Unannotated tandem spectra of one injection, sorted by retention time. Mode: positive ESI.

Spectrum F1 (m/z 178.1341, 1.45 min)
 Peak m/z    I(rel)
 178.1339     100.0
 119.0491      11.4
 150.0551       5.7
  91.0543       3.1
  88.0214       0.8

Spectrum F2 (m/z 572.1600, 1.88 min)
 Peak m/z    I(rel)
 572.1599     100.0
 347.0953      13.5
 179.0488      11.7
 308.0914      11.0
 166.0487       7.6
 339.1533       7.2
 443.4048       7.0
 478.1326       6.9
  79.9884       5.5

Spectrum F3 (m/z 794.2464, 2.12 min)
 Peak m/z    I(rel)
 224.0554     100.0
 196.0604      58.9
 242.0658      49.9
 194.0447      17.8
 166.0498      15.3
 212.0553      10.5
 181.0368      10.3
 153.0543       4.2
 137.0471       3.2
 447.3465       2.3
 225.0631       2.0
 164.0342       1.6
 168.0655       1.4
 123.0440       1.4
 179.0574       1.1
  85.0285       1.0

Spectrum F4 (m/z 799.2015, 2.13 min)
 Peak m/z    I(rel)
 426.1008     100.0
 185.0421      71.2
 231.0475      40.1
 203.0526      15.4
 396.0902      14.0
 191.0553      12.4
 409.0981       3.6
 218.0425       2.7
 246.0371       2.7
 169.0469       1.9
 190.0474       1.5
 157.0475       1.3
 217.0348       1.2
 141.0522       1.0

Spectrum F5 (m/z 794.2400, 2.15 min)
 Peak m/z    I(rel)
 224.0554     100.0
 196.0603      65.0
 242.0655      56.8
 166.0500      15.1
 181.0366      13.7
 194.0450      12.6
 212.0564       5.7
 224.0767       4.9
 500.0406       3.5
 417.4807       3.3
  80.0925       3.3
 105.9505       3.1
  88.9322       2.8

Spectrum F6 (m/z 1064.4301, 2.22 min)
 Peak m/z    I(rel)
 541.1404     100.0
 347.0948      54.8
 515.2629      54.2
 393.0999      30.2
 201.0377      25.3
 572.1590      24.7
 185.0423      17.5
 169.0467      12.6
 245.0631      12.5
 287.0722      12.3
 331.1002      12.1
 113.0208      10.4
 259.0790      10.1
 203.0525       9.4
 365.1055       9.4
 202.0444       9.0
 348.1021       4.3
 319.1002       4.1

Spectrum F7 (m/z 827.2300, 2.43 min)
 Peak m/z    I(rel)
 409.0992     100.0
 379.0869      27.6
 185.0421      25.3
 440.1160      23.9
 169.0474      18.0
 231.0476      10.7
 230.0417       9.6
 246.0387       8.2
  96.0180       7.8
 158.0553       7.7
  97.0262       7.0
 128.0445       6.9
  95.0102       6.7
 141.0515       6.4
 125.0206       6.2
 410.1037       6.2
 435.9872       5.9
 577.0068       5.5

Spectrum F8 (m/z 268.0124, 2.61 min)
 Peak m/z    I(rel)
  84.9598     100.0
 268.0127      40.5
 102.9702      22.7
 240.0180      11.1
 186.1122       8.6
 120.9807       5.1
 101.0597       4.5
 189.0362       4.3
 172.0969       4.0
 212.0395       3.6
  87.0441       2.8

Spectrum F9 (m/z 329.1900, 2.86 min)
 Peak m/z    I(rel)
 147.0440     100.0
 329.1927      63.8
 284.1276      51.3
 121.0647      18.6
 119.0490       1.8
 272.7284       1.6
  87.9259       1.4

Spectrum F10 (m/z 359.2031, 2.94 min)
 Peak m/z    I(rel)
 177.0546     100.0
 314.1377      47.4
 145.0284      19.5
 121.0647      19.1
 177.0877      13.3
 207.0991       4.0
  93.0699       1.1

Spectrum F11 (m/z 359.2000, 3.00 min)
 Peak m/z    I(rel)
 177.0546     100.0
 177.0881      77.4
 314.1377      61.7
 207.0987      26.1
 121.0648      16.0
 145.0283      15.8
 359.2049       7.8
 136.9851       3.7
  87.8998       3.6
 211.2568       3.5

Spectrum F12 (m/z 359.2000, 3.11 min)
 Peak m/z    I(rel)
 177.0546     100.0
 314.1376      47.2
 121.0647      23.4
 177.0878      23.1
 145.0283      18.6
 207.0982      12.0
 117.8660       1.4

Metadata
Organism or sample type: Zea mays
Instrument: Q-Exactive
Preparation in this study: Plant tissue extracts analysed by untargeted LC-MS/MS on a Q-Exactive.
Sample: material: root; treatment: uninoculated control; time: time point T1
Study: Corn Time Laps II
